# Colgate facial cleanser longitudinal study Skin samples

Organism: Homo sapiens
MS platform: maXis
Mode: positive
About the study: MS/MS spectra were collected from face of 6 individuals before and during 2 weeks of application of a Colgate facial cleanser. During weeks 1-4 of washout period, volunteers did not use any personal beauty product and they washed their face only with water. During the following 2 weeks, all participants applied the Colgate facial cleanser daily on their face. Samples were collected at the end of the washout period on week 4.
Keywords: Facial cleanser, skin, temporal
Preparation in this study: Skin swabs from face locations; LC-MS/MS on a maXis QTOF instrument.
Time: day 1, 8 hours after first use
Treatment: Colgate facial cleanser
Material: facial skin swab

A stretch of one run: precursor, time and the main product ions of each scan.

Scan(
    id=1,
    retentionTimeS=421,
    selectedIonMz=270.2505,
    peak_list=[(248.257,4),(248.221,2),(247.229,26),(230.239,15),(230.210,9),(229.235,100),(219.207,2),(212.219,5),(211.221,52),(193.215,3),(173.167,2),(159.142,2),(121.098,3),(111.125,4),(109.103,3),(103.072,4),(97.100,3),(95.089,6),(90.059,3),(89.067,4)]
)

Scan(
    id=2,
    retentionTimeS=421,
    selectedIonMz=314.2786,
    peak_list=[(297.311,7),(296.274,8),(273.244,15),(273.206,15),(273.158,7),(272.244,73),(255.216,14),(255.190,6),(254.229,39),(254.199,47),(240.230,6),(226.211,6),(199.137,7),(184.185,6),(174.129,8),(167.133,7),(165.160,9),(150.067,7),(149.067,20),(135.130,6),(133.112,17),(132.111,100),(123.131,6),(111.119,7),(107.095,10),(90.057,79),(85.114,7),(76.083,6)]
)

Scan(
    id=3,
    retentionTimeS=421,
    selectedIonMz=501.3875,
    peak_list=[(499.879,18),(499.458,46),(499.413,59),(499.367,100),(498.380,19),(485.390,17),(482.390,23),(431.267,21),(427.293,36),(421.374,17),(417.243,17),(381.299,19),(277.176,17),(276.191,20),(270.078,23),(247.231,18),(235.156,19),(227.234,19),(211.174,18),(195.081,18),(181.118,17),(177.134,20),(151.090,19),(131.091,21),(127.075,17),(125.136,33),(123.071,21),(93.080,22)]
)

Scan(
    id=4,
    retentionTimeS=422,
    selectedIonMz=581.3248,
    peak_list=[(504.354,3),(503.440,5),(503.404,3),(503.352,5),(503.292,4),(502.471,20),(502.411,27),(502.351,25),(501.412,100),(501.352,87),(496.509,2),(337.276,2),(133.091,2)]
)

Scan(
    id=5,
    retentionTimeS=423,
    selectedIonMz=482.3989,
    peak_list=[(467.403,11),(466.409,18),(466.369,23),(466.305,13),(465.394,100),(465.298,12),(465.248,12),(421.377,16),(421.270,13),(408.242,10),(339.272,8),(335.248,7),(323.298,9),(315.294,10),(283.191,12),(271.277,10),(263.130,7),(240.200,8),(211.144,8),(211.116,8),(189.063,7),(183.121,7),(182.064,9),(179.094,7),(177.119,18),(133.091,16),(117.096,13),(89.061,11)]
)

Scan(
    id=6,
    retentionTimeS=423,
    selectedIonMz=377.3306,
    peak_list=[(341.299,8),(315.312,9),(281.133,8),(271.293,16),(271.270,14),(228.209,6),(199.153,6),(197.141,8),(196.139,20),(196.111,16),(195.132,100),(195.094,59),(191.084,7),(184.062,6),(183.227,13),(183.190,8),(177.124,18),(177.096,14),(151.089,9),(137.134,10),(133.073,43),(127.169,8),(113.112,8),(107.080,10),(107.053,6),(99.110,6),(97.094,6),(89.053,31)]
)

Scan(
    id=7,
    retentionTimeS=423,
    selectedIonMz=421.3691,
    peak_list=[(405.340,13),(272.274,17),(271.265,32),(271.208,14),(255.244,14),(255.218,20),(240.169,15),(239.156,100),(239.089,20),(231.081,14),(227.251,21),(225.216,17),(219.154,11),(207.090,12),(197.144,11),(183.217,20),(177.121,70),(177.075,23),(160.045,12),(159.084,11),(137.113,17),(133.100,50),(133.077,31),(131.090,13),(111.115,15),(93.072,17),(89.066,50),(89.042,15)]
)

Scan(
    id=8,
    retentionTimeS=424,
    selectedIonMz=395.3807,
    peak_list=[(378.318,30),(377.323,100),(334.310,9),(333.291,18),(289.276,8),(276.277,8),(227.196,9),(213.157,11),(199.145,10),(196.131,6),(195.116,28),(189.168,6),(173.135,16),(159.088,6),(151.140,6),(151.094,10),(147.116,9),(145.097,15),(139.139,8),(136.076,8),(133.081,10),(131.084,7),(107.072,20),(105.069,10),(97.104,7),(95.076,6),(95.048,6),(89.068,10)]
)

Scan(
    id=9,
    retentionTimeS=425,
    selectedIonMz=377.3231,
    peak_list=[(377.320,70),(375.217,4),(359.254,4),(358.285,4),(339.173,5),(330.253,4),(282.181,4),(272.258,5),(271.258,12),(251.119,4),(196.125,9),(195.118,100),(183.190,5),(179.073,6),(177.105,20),(175.143,4),(165.131,5),(161.118,6),(151.146,5),(151.088,4),(143.083,4),(133.083,37),(125.049,4),(111.120,5),(107.076,5),(107.054,4),(99.039,4),(89.055,28)]
)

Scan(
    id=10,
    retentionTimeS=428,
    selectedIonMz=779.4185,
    peak_list=[(779.413,100),(777.537,3),(777.486,10),(776.462,3),(757.456,2),(736.023,2),(700.521,3),(699.503,3),(693.996,5),(679.481,2),(678.482,2),(677.481,4),(660.461,2),(659.532,2),(659.471,7),(465.344,2),(452.259,2),(441.219,2),(437.255,2),(363.063,2),(327.204,2),(295.191,2),(273.113,2),(225.170,2),(171.073,2),(159.120,2),(145.097,1),(99.079,2)]
)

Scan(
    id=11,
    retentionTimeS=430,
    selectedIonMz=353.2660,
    peak_list=[(353.270,100),(351.252,9),(351.222,6),(334.320,8),(331.306,21),(329.283,10),(311.250,5),(311.175,6),(299.160,8),(295.222,5),(293.282,6),(266.253,6),(231.081,6),(226.138,7),(225.221,7),(211.085,6),(207.180,6),(179.185,5),(171.120,6),(161.093,10),(156.144,9),(140.962,6),(139.154,6),(139.114,6),(125.059,5),(123.113,6),(97.104,10),(97.066,34)]
)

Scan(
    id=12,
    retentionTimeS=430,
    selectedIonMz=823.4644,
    peak_list=[(821.566,100),(821.527,67),(821.462,51),(820.552,64),(743.602,61),(722.522,97),(721.497,46),(704.514,77),(703.504,81),(631.433,48),(595.383,47),(567.335,49),(502.358,46),(500.290,57),(479.326,51),(441.233,66),(438.299,52),(437.295,85),(436.357,49),(411.322,65),(389.228,57),(326.251,46),(295.207,48),(267.150,52),(227.162,56),(223.135,99),(184.076,72),(139.045,51)]
)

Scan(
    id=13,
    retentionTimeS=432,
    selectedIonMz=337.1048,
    peak_list=[(337.107,100),(335.265,28),(335.171,4),(329.167,4),(323.188,2),(321.272,4),(311.190,7),(306.679,2),(304.045,2),(296.259,6),(293.223,7),(293.198,4),(277.252,5),(277.185,4),(277.117,7),(273.170,7),(271.202,5),(246.172,3),(229.002,2),(219.166,7),(217.199,6),(139.130,7),(137.136,5),(133.099,8),(121.103,5),(107.097,6),(107.082,4)]
)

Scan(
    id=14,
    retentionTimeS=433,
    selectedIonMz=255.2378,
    peak_list=[(255.234,46),(238.226,15),(237.224,100),(220.217,8),(219.213,63),(213.185,6),(199.170,10),(185.156,14),(181.160,10),(177.166,7),(171.140,11),(167.145,13),(163.149,13),(157.124,10),(153.131,11),(149.135,9),(143.109,7),(139.114,13),(135.117,8),(129.093,11),(125.098,9),(123.119,9),(121.104,8),(115.077,9),(111.081,5),(97.104,7),(97.066,6),(95.087,7)]
)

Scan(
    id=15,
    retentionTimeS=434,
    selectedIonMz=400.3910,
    peak_list=[(398.353,9),(398.261,6),(383.384,7),(337.297,7),(321.182,6),(312.305,20),(312.275,38),(312.236,10),(311.276,100),(296.302,10),(296.276,12),(249.260,7),(230.140,7),(220.172,6),(193.120,6),(193.097,6),(166.092,6),(141.094,7),(138.154,8),(137.095,8),(127.109,6),(125.096,8),(123.091,7),(111.042,6),(109.100,11),(108.076,11),(95.085,9),(75.049,8)]
)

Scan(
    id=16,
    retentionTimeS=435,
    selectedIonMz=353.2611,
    peak_list=[(353.259,100),(351.346,2),(351.202,5),(349.337,2),(334.195,2),(331.314,1),(330.336,2),(315.173,2),(313.159,2),(275.252,2),(256.109,2),(250.130,2),(243.033,2),(233.208,2),(231.124,2),(199.030,2),(195.117,2),(183.088,2),(181.078,2),(177.141,2),(161.148,2),(149.096,2),(147.086,2),(121.094,3),(111.105,2),(101.068,2),(97.059,2),(95.081,2)]
)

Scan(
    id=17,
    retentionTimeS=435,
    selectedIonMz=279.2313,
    peak_list=[(261.239,98),(261.209,79),(247.262,22),(243.215,52),(220.225,31),(219.208,52),(204.188,23),(182.129,23),(181.111,37),(178.146,23),(177.138,22),(167.101,91),(163.138,24),(163.110,33),(153.095,54),(149.093,100),(145.112,29),(135.081,44),(135.056,25),(124.119,21),(123.121,38),(123.101,22),(115.071,41),(107.088,45),(95.088,93),(94.077,25),(93.067,42),(81.069,26)]
)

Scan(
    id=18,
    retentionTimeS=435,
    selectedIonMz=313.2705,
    peak_list=[(313.268,100),(311.258,20),(311.155,36),(311.096,17),(297.274,24),(293.283,26),(293.258,16),(280.212,16),(279.223,25),(277.171,19),(255.236,20),(253.088,18),(249.224,16),(234.227,15),(227.200,15),(211.152,23),(210.196,26),(182.085,24),(161.088,18),(136.061,16),(133.095,16),(127.146,15),(127.119,16),(119.074,21),(114.100,16),(111.120,32),(97.102,20),(95.076,19)]
)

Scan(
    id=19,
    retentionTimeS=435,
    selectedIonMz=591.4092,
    peak_list=[(589.430,17),(430.372,3),(429.375,10),(413.357,7),(412.369,34),(411.362,100),(317.164,3)]
)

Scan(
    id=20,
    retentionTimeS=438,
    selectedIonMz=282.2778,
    peak_list=[(282.276,100),(265.254,16),(265.224,5),(261.257,8),(247.273,8),(247.242,7),(243.229,80),(242.844,5),(240.247,8),(237.216,16),(226.204,8),(225.230,5),(225.201,9),(185.178,10),(184.149,6),(165.156,11),(153.110,4),(149.136,9),(141.177,7),(137.152,5),(123.071,7),(117.086,12),(114.103,7),(103.078,11),(103.063,9),(99.097,7),(97.092,10),(89.059,7)]
)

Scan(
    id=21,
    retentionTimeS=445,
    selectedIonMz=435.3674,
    peak_list=[(435.372,100),(417.332,10),(297.233,10),(297.193,7),(291.258,9),(288.258,8),(285.283,18),(275.284,8),(265.217,7),(253.181,8),(247.170,10),(241.260,9),(241.135,9),(240.154,17),(239.149,96),(195.119,14),(187.147,17),(187.108,7),(178.117,7),(177.115,45),(155.173,7),(151.098,15),(134.084,8),(133.090,44),(125.094,8),(90.050,8),(89.057,20),(85.097,8)]
)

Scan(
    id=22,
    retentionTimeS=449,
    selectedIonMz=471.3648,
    peak_list=[(471.360,100),(469.347,5),(469.307,5),(469.269,3),(468.516,3),(455.300,3),(454.527,2),(453.356,5),(451.334,2),(437.336,3),(411.143,3),(395.343,2),(372.327,3),(341.275,3),(327.274,3),(325.232,2),(313.281,3),(299.138,3),(263.222,2),(237.137,4),(215.147,4),(214.105,3),(181.109,3),(177.147,3),(165.083,3),(157.190,2),(133.104,4),(97.103,3)]
)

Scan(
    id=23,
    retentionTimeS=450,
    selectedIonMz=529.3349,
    peak_list=[(527.349,17),(451.384,16),(450.382,41),(449.379,100),(429.246,3),(373.250,3),(361.220,3),(321.241,3),(313.274,8),(309.281,4),(299.299,5),(299.251,3),(293.197,4),(287.195,3),(259.139,3),(240.152,9),(239.148,16),(221.136,4),(207.177,3),(207.116,3),(197.137,4),(195.126,5),(191.177,5),(177.108,11),(175.108,3),(133.091,5),(99.047,3),(89.060,3)]
)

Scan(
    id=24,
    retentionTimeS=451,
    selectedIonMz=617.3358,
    peak_list=[(617.335,100),(615.438,3),(615.396,2),(615.338,1),(601.484,1),(601.445,1),(583.432,1),(538.458,1),(538.375,1),(537.437,3),(537.372,2),(514.382,1),(499.384,1),(498.384,2),(497.389,5),(450.332,1),(335.175,1),(327.198,1),(319.175,1),(317.174,2),(283.120,1),(273.183,1),(265.108,1),(239.084,1),(195.057,1),(95.043,1)]
)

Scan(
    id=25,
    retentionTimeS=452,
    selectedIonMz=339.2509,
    peak_list=[(339.248,100),(337.237,13),(337.186,12),(337.128,8),(337.093,71),(323.310,15),(322.318,9),(322.305,6),(319.164,8),(305.285,11),(305.247,12),(303.235,10),(277.214,15),(267.170,16),(263.252,9),(241.211,7),(226.180,11),(194.156,9),(179.137,10),(174.132,8),(174.097,11),(163.150,6),(157.124,7),(143.104,18),(107.074,6),(103.076,16)]
)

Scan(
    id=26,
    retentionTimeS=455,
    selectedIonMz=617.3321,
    peak_list=[(617.328,100),(615.420,7),(614.424,2),(559.420,2),(539.403,2),(538.426,10),(537.430,16),(498.367,2),(497.377,8),(353.309,1),(348.200,2),(343.310,2),(327.203,4),(319.188,4),(317.167,5),(315.104,2),(279.148,1),(265.102,2),(255.275,2),(223.153,2),(221.140,2),(199.105,2),(195.118,2),(175.093,2),(145.100,1),(139.120,2),(133.089,2),(117.088,2)]
)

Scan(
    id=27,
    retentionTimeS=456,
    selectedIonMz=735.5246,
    peak_list=[(735.527,100),(733.540,2),(733.494,4),(733.425,1),(732.590,2),(717.519,1),(476.263,1),(463.297,1),(435.332,2),(390.325,1),(371.214,1),(365.143,1),(347.253,2),(345.247,2),(330.160,1),(323.109,1),(314.249,1),(314.155,1),(293.216,2),(279.159,2),(264.130,1),(247.170,2),(242.163,1),(226.160,1),(198.102,1),(187.111,2),(184.074,1),(112.089,2)]
)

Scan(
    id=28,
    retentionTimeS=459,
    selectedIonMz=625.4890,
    peak_list=[(623.437,65),(623.036,65),(622.508,24),(622.454,29),(622.415,27),(622.030,74),(540.020,18),(415.255,43),(411.357,39),(343.324,21),(323.182,23),(299.294,20),(283.165,15),(269.127,19),(259.177,14),(257.187,15),(229.155,16),(211.237,19),(205.160,15),(203.130,18),(184.074,100),(177.114,42),(175.150,18),(168.102,16),(137.142,19),(133.085,50),(127.151,19),(117.092,17)]
)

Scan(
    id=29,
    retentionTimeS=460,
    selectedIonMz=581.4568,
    peak_list=[(581.454,100),(579.443,19),(579.405,24),(578.403,17),(521.342,11),(371.241,26),(371.212,32),(345.242,11),(343.315,40),(337.162,13),(315.233,13),(311.266,13),(299.299,25),(283.275,16),(283.165,24),(269.211,11),(237.106,10),(237.029,11),(219.096,13),(211.259,21),(178.112,19),(177.110,70),(141.161,15),(133.086,57),(131.034,11),(125.143,11),(93.076,16),(89.057,15)]
)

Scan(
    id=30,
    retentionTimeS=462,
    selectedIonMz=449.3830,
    peak_list=[(449.388,100),(447.318,2),(405.366,4),(353.304,2),(344.337,2),(343.320,6),(300.294,2),(299.298,8),(255.265,5),(241.158,3),(240.774,2),(240.150,7),(239.151,86),(221.128,9),(211.239,5),(195.129,2),(177.114,24),(151.098,5),(134.089,3),(133.086,45),(131.066,2),(127.149,4),(117.094,2),(113.133,2),(99.118,2),(97.110,3),(97.100,3),(89.060,23)]
)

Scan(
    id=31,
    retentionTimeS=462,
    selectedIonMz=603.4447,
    peak_list=[(603.452,100),(601.401,25),(586.412,11),(413.373,10),(413.351,11),(413.261,10),(363.248,12),(336.260,11),(326.288,11),(307.238,12),(307.196,20),(302.161,13),(295.238,13),(277.142,12),(263.085,13),(245.146,11),(235.165,11),(221.217,12),(197.097,10),(195.102,16),(175.115,10),(161.048,10),(159.080,11),(143.101,17),(139.111,13),(127.078,13),(109.099,14),(95.045,16)]
)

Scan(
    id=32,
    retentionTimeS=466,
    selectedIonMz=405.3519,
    peak_list=[(389.310,10),(386.164,6),(360.327,10),(359.222,6),(344.316,10),(343.322,9),(335.221,7),(236.215,6),(218.149,7),(215.126,12),(203.183,5),(199.150,6),(196.135,23),(195.125,100),(178.100,9),(177.111,26),(175.151,6),(155.175,7),(147.059,6),(141.165,9),(134.092,5),(133.092,17),(113.133,7),(109.064,7),(107.058,11),(101.068,9),(99.046,7),(89.061,13)]
)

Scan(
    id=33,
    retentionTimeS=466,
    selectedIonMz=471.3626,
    peak_list=[(469.361,100),(469.319,56),(455.373,46),(453.346,35),(427.364,32),(409.397,32),(409.328,65),(396.215,34),(369.307,30),(329.206,36),(327.280,32),(319.247,52),(285.231,36),(281.094,31),(269.141,30),(242.289,33),(228.178,32),(221.162,37),(215.143,34),(195.101,34),(193.089,31),(191.171,36),(181.109,33),(151.159,33),(133.086,34),(123.118,38),(113.064,30),(99.043,39)]
)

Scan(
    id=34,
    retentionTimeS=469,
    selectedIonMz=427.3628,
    peak_list=[(427.365,100),(425.382,19),(425.326,19),(425.226,22),(410.424,19),(410.345,17),(386.982,14),(384.362,16),(365.280,13),(355.298,13),(325.325,21),(324.347,21),(299.271,18),(189.157,12),(187.146,12),(177.163,17),(159.114,12),(157.117,14),(157.097,14),(154.098,14),(141.126,12),(135.117,17),(113.065,19),(111.107,14),(111.088,17),(110.103,19),(109.070,12),(83.051,13)]
)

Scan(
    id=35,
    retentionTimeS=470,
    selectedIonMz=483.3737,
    peak_list=[(483.379,100),(481.364,26),(481.260,1),(480.343,1),(465.396,1),(464.416,1),(464.393,1),(436.380,1),(397.305,1),(329.247,1),(325.287,1),(324.262,1),(323.275,1),(267.139,1),(249.146,1),(227.129,2),(224.103,1),(210.776,1),(204.169,1),(189.113,2),(185.131,1),(171.100,2),(165.157,1),(147.119,1),(125.094,3),(112.046,1),(95.083,1),(93.069,1)]
)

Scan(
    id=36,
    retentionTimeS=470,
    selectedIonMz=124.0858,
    peak_list=[(124.088,100),(123.114,6),(123.084,11)]
)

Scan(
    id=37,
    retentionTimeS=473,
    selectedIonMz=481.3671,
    peak_list=[(481.362,100),(479.353,12),(479.319,11),(479.261,10),(478.371,8),(464.396,8),(445.256,8),(399.324,9),(397.309,8),(397.170,8),(252.216,8),(242.109,10),(239.145,8),(235.108,8),(211.127,8),(209.113,9),(207.103,8),(191.096,7),(175.112,7),(165.091,9),(159.097,9),(141.048,8),(109.057,9),(99.040,8),(98.102,7),(97.096,13),(95.087,10),(81.051,13)]
)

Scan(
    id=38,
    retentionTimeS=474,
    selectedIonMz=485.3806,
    peak_list=[(485.379,100),(483.380,50),(482.434,3),(482.346,3),(426.361,2),(415.294,2),(393.304,2),(391.346,2),(385.294,3),(311.145,2),(294.191,2),(293.087,3),(285.193,2),(273.211,3),(248.186,2),(245.215,2),(228.140,2),(227.118,3),(215.192,2),(209.114,9),(208.112,2),(179.109,4),(177.116,2),(160.069,3),(155.115,3),(101.058,2),(93.065,2),(91.054,3)]
)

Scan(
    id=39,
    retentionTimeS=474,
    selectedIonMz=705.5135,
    peak_list=[(705.508,100),(703.459,7),(703.405,3),(702.546,2),(702.495,2),(602.835,2),(542.428,2),(455.308,1),(449.287,2),(431.344,2),(420.256,2),(352.135,2),(336.210,2),(315.142,1),(306.155,2),(297.173,1),(293.205,2),(292.201,2),(263.224,2),(242.285,3),(227.107,2),(205.081,2),(198.128,2),(184.073,3),(177.083,2),(155.062,2),(109.060,2),(107.087,2)]
)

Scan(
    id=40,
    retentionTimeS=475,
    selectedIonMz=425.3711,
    peak_list=[(423.321,92),(410.283,60),(408.371,73),(407.366,80),(324.324,93),(313.255,76),(281.220,66),(275.114,63),(247.204,85),(241.198,63),(237.142,74),(231.213,100),(227.060,63),(217.106,77),(211.201,66),(205.199,64),(203.183,69),(193.150,83),(179.077,81),(171.117,66),(165.059,80),(149.130,62),(127.120,76),(123.122,77),(118.098,74),(107.080,67),(95.049,89),(83.085,67)]
)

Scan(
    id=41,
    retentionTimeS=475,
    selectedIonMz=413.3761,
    peak_list=[(413.371,100),(411.388,12),(411.301,50),(396.398,25),(396.342,19),(395.363,94),(379.311,11),(297.256,18),(273.221,17),(256.216,12),(231.148,11),(221.237,15),(219.209,12),(217.197,11),(213.168,12),(177.151,12),(177.126,13),(175.151,14),(173.140,39),(165.126,11),(159.113,44),(143.069,12),(137.128,13),(119.082,12),(111.115,12),(101.062,13),(93.065,14),(83.045,13)]
)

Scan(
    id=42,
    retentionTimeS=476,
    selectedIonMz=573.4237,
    peak_list=[(571.414,38),(571.383,46),(570.479,14),(557.427,16),(556.404,24),(555.405,60),(530.398,13),(519.386,23),(475.318,19),(409.307,15),(372.239,13),(337.057,18),(319.156,14),(311.266,20),(297.260,13),(283.210,20),(273.236,15),(273.186,41),(246.157,18),(245.155,100),(237.217,14),(227.198,14),(227.134,18),(189.162,24),(163.143,17),(163.116,23),(111.122,14),(97.096,13)]
)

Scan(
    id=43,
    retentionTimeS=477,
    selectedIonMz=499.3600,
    peak_list=[(499.357,100),(497.355,40),(497.288,3),(482.422,3),(481.356,4),(479.349,5),(462.452,3),(456.378,3),(440.333,3),(439.318,4),(425.317,3),(423.275,4),(419.362,9),(402.299,3),(382.278,6),(381.272,9),(331.228,3),(300.234,3),(263.253,3),(261.105,3),(249.284,3),(229.174,3),(223.128,3),(217.142,3),(195.096,3),(169.122,5),(99.046,4),(93.063,4)]
)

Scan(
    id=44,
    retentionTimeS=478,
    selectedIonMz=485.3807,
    peak_list=[(485.388,100),(483.453,15),(483.342,11),(482.426,11),(469.361,10),(465.391,7),(448.372,6),(445.353,6),(342.283,6),(341.283,6),(285.182,9),(278.229,7),(277.215,6),(269.224,7),(265.259,6),(264.272,7),(251.151,8),(251.095,9),(209.099,7),(207.136,6),(201.122,10),(192.181,6),(191.108,9),(177.162,8),(167.110,7),(163.074,8),(147.110,6),(97.091,7)]
)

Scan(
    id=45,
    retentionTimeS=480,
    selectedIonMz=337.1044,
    peak_list=[(337.100,100),(335.213,8),(335.177,4),(334.714,1),(319.300,11),(317.254,3),(301.289,6),(299.255,5),(291.272,5),(273.240,6),(261.187,3),(249.140,6),(235.240,4),(235.198,5),(205.209,6),(179.144,5),(177.165,4),(121.095,6),(110.103,4),(101.057,1)]
)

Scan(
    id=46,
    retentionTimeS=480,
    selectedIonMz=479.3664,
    peak_list=[(479.369,100),(476.340,10),(463.403,29),(461.351,9),(459.378,11),(449.352,15),(447.962,9),(433.369,9),(423.384,10),(357.370,10),(305.250,14),(282.256,9),(263.158,9),(246.994,12),(231.145,9),(225.258,9),(224.132,10),(223.129,40),(221.153,11),(207.139,11),(181.108,9),(181.085,9),(177.107,12),(176.143,11),(171.119,9),(161.129,12),(123.110,9),(99.082,10)]
)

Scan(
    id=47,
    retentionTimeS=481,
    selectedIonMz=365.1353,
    peak_list=[(334.308,60),(329.317,51),(329.243,55),(305.225,49),(264.272,82),(261.258,74),(217.177,71),(213.159,60),(183.089,89),(150.025,100),(149.023,74),(121.026,60),(111.045,89)]
)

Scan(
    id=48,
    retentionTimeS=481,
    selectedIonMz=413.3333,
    peak_list=[(413.338,15),(411.397,9),(411.311,100),(397.445,6),(397.296,3),(396.425,8),(396.309,3),(394.415,5),(394.342,4),(386.337,4),(309.081,5),(275.272,10),(256.296,5),(254.241,3),(239.177,4),(217.198,3),(209.077,4),(203.182,5),(191.176,5),(187.127,3),(185.145,3),(185.085,3),(163.141,4),(143.071,5),(137.139,5),(135.117,9),(109.103,4),(93.069,3)]
)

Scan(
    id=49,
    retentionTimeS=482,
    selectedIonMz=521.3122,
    peak_list=[(519.438,5),(519.382,13),(519.347,21),(519.313,8),(500.992,6),(483.333,5),(479.261,12),(479.231,5),(443.367,10),(442.360,35),(441.347,100),(434.261,5),(425.359,8),(419.233,6),(404.259,5),(371.259,7),(367.290,6),(283.253,7),(272.178,8),(271.144,7),(264.124,5),(255.237,5),(225.081,5),(219.097,5),(196.211,6),(193.120,6),(157.082,7),(149.124,8)]
)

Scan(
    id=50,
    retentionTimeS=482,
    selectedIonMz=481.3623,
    peak_list=[(481.363,100),(479.348,33),(478.265,7),(464.398,11),(463.397,55),(423.338,10),(419.357,6),(393.287,8),(341.279,8),(261.237,8),(249.094,11),(241.227,6),(239.150,17),(239.100,13),(233.127,7),(225.111,6),(221.141,7),(197.108,13),(195.210,8),(195.059,9),(191.120,7),(191.106,7),(173.115,7),(161.125,7),(151.101,6),(133.098,9),(103.075,6),(99.044,6)]
)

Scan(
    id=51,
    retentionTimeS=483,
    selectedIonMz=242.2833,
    peak_list=[(205.187,27),(182.125,88),(135.122,100),(105.030,92)]
)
